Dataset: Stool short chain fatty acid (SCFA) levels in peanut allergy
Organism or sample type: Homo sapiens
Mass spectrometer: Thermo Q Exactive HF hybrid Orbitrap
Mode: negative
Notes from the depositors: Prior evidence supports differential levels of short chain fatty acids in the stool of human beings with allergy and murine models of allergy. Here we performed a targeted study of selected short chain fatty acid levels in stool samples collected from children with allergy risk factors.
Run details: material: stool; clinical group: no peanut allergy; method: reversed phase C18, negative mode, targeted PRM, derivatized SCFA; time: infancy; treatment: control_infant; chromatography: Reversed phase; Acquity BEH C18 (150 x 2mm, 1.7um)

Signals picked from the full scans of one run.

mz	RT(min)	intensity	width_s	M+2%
174.913	9.52	2.2e4	5	-
200.985	9.52	2.0e4	5	-
343.905	9.52	1.6e4	14	-
346.042	9.52	1.5e4	2	-
382.130	9.52	1.4e4	3	-
277.178	9.53	2.4e4	4	-
317.951	9.53	2.4e4	4	-
369.080	9.53	2.2e4	4	-
329.160	9.53	1.5e4	5	-
332.921	9.53	1.8e4	8	-
450.037	9.53	1.8e4	4	-
170.984	9.53	1.7e4	10	-
423.145	9.54	1.7e4	3	-
196.946	9.54	2.4e4	2	-
339.019	9.54	2.3e4	5	-
354.119	9.54	2.2e4	5	-
314.151	9.54	1.8e4	8	-
224.546	9.54	1.6e4	2	-
279.085	9.55	1.4e4	2	-
178.814	9.55	1.3e4	4	-
171.026	9.56	1.4e4	2	-
389.891	9.56	7.3e3	6	-
215.009	9.56	2.6e4	4	-
174.914	9.56	1.6e4	3	-
228.960	9.56	1.3e4	5	-
243.123	9.56	1.1e4	7	-
340.008	9.56	1.0e4	1	-
285.170	9.56	1.0e4	6	-
379.119	9.57	2.8e4	8	-
250.144	9.57	1.4e4	2	-
385.879	9.57	9.8e3	40	-
168.029	9.57	8.7e3	16	-
366.874	9.57	8.5e3	45	-
162.018	9.57	7.9e3	5	-
266.130	9.57	2.7e4	3	-
314.923	9.57	9.8e3	6	-
235.860	9.57	8.3e3	3	-
168.948	9.57	7.2e3	3	-
180.899	9.58	9.1e3	24	-
382.861	9.58	8.3e3	5	-
329.126	9.58	1.6e4	3	-
322.904	9.58	7.1e3	6	-
325.901	9.58	6.5e3	1	-
446.088	9.59	1.7e4	2	-
336.175	9.59	1.2e4	4	-
313.111	9.59	9.5e3	11	-
444.890	9.59	8.0e3	38	-
430.928	9.59	7.1e3	2	-
362.874	9.59	8.6e3	2	-
313.139	9.59	6.4e3	1	-
248.899	9.60	1.1e4	33	-
311.113	9.60	9.8e3	5	-
187.133	9.60	8.2e3	20	-
154.989	9.60	6.6e3	7	-
308.156	9.60	9.1e3	10	-
385.132	9.60	8.6e3	6	-
221.902	9.60	8.0e3	6	-
187.873	9.60	7.9e3	4	-
286.969	9.60	7.8e3	4	-
316.906	9.60	7.6e3	12	-
257.175	9.60	7.5e3	3	-
239.058	9.60	6.7e3	1	-
171.102	9.60	6.4e3	4	-
342.146	9.61	1.6e4	11	-
363.869	9.61	1.1e4	61	-
174.001	9.61	6.8e3	7	-
392.869	9.61	6.8e3	6	-
242.176	9.61	6.5e3	7	-
209.012	9.61	6.4e3	5	-
200.128	9.61	6.5e3	4	-
323.149	9.62	1.0e4	7	-
254.905	9.62	7.2e3	2	-
195.040	9.62	6.4e3	8	-
271.155	9.62	8.0e3	5	-
365.888	9.62	7.9e3	5	-
411.893	9.62	6.4e3	3	-
197.154	9.63	1.9e4	8	-
292.870	9.63	9.7e3	41	-
399.919	9.63	7.6e3	27	-
164.045	9.63	6.7e3	12	-
430.860	9.63	6.6e3	4	-
212.100	9.63	6.5e3	8	-
309.132	9.63	1.0e4	9	-
459.884	9.63	7.9e3	4	-
318.061	9.63	7.8e3	4	-
180.929	9.64	8.9e3	5	-
254.920	9.64	6.6e3	2	-
243.160	9.64	7.3e3	4	-
315.833	9.64	6.4e3	2	-
297.059	9.65	2.0e4	4	-
363.124	9.65	9.1e3	5	-
359.074	9.65	8.2e3	2	-
417.082	9.65	7.4e3	4	-
265.030	9.65	7.2e3	17	-
162.911	9.65	7.2e3	16	-
324.882	9.65	1.2e4	44	-
171.980	9.65	8.4e3	3	-
312.858	9.65	6.8e3	4	-
235.861	9.65	6.8e3	5	-
162.892	9.65	6.5e3	2	-
345.155	9.66	2.0e4	6	-
325.901	9.66	8.7e3	30	-
307.116	9.66	7.7e3	6	-
269.139	9.66	1.0e4	7	-
342.947	9.66	8.1e3	42	-
369.127	9.66	7.5e3	7	-
201.076	9.66	6.4e3	7	-
239.128	9.66	3.0e4	6	-
425.125	9.66	6.7e3	7	-
423.145	9.67	1.0e4	10	-
178.814	9.67	7.7e3	3	-
219.949	9.67	7.6e3	5	-
266.994	9.67	6.9e3	7	-
181.931	9.67	6.4e3	4	-
292.987	9.67	7.4e3	4	-
218.934	9.67	7.1e3	4	-
231.087	9.67	6.6e3	8	-
426.848	9.67	6.6e3	5	-
305.917	9.68	9.8e3	9	-
268.191	9.68	8.2e3	3	-
355.194	9.68	8.1e3	32	-
288.914	9.68	6.7e3	3	-
275.906	9.68	6.5e3	6	-
455.142	9.68	6.4e3	7	-
309.099	9.70	2.2e4	3	-
381.087	9.70	6.8e3	2	-
190.904	9.70	6.7e3	11	-
314.924	9.70	7.6e3	8	-
377.140	9.70	6.4e3	3	-
318.092	9.70	2.6e4	3	-
440.132	9.70	1.2e4	3	-
331.191	9.70	9.4e3	3	-
326.151	9.71	7.3e3	2	-
378.069	9.71	7.1e3	1	-
402.146	9.71	1.3e4	2	-
180.929	9.71	7.9e3	4	-
363.124	9.71	7.2e3	2	-
292.987	9.71	6.6e3	4	-
377.196	9.71	6.3e3	2	-
315.073	9.72	2.4e4	3	-
339.076	9.72	8.5e3	3	-
255.123	9.72	7.2e3	8	-
325.166	9.72	1.2e4	10	-
200.128	9.72	6.9e3	4	-
243.956	9.73	8.1e3	14	-
260.062	9.73	8.1e3	4	-
187.941	9.73	6.4e3	2	-
369.905	9.73	8.1e3	20	-
320.870	9.73	6.7e3	2	-
417.082	9.73	6.7e3	2	-
286.969	9.73	6.6e3	27	-
198.922	9.73	6.3e3	4	-
258.065	9.74	2.5e4	4	-
431.228	9.74	1.0e4	2	-
268.094	9.74	1.0e4	4	-
430.860	9.74	7.0e3	2	-
227.128	9.74	1.7e4	7	-
285.084	9.74	1.2e4	4	-
390.901	9.74	7.2e3	10	-
283.085	9.75	9.2e3	26	-
297.117	9.75	1.1e4	7	-
432.865	9.75	1.0e4	22	-
181.086	9.75	2.1e4	9	-
255.037	9.75	1.0e4	2	-
180.929	9.75	8.7e3	8	-
379.233	9.75	7.6e3	20	-
411.133	9.75	6.9e3	7	-
209.012	9.75	6.4e3	6	-
297.063	9.76	2.3e4	8	-
174.914	9.76	1.5e4	7	-
169.833	9.76	9.9e3	17	-
285.170	9.76	7.7e3	11	-
266.994	9.76	7.1e3	5	-
425.161	9.76	6.4e3	3	-
411.145	9.76	1.5e4	5	-
311.096	9.76	8.8e3	16	-
297.240	9.76	8.0e3	2	-
154.989	9.77	7.0e3	3	-
235.861	9.77	7.0e3	11	-
430.928	9.77	6.4e3	10	-
228.960	9.77	6.7e3	1	-
403.878	9.77	6.5e3	8	-
371.189	9.78	2.1e4	5	-
360.172	9.78	1.1e4	3	-
159.981	9.78	7.3e3	11	-
178.814	9.78	7.0e3	5	-
447.127	9.79	1.1e4	2	-
197.922	9.79	8.7e3	3	-
203.055	9.79	8.6e3	17	-
159.101	9.79	8.4e3	23	-
295.137	9.79	6.8e3	9	-
481.316	9.80	1.5e4	3	-
457.111	9.80	8.9e3	4	-
221.902	9.80	8.1e3	22	-
369.174	9.80	7.7e3	16	-
219.949	9.80	6.8e3	9	-
320.870	9.81	7.5e3	4	-
424.102	9.81	7.2e3	5	-
365.888	9.81	6.8e3	4	-
201.076	9.82	8.0e3	8	-
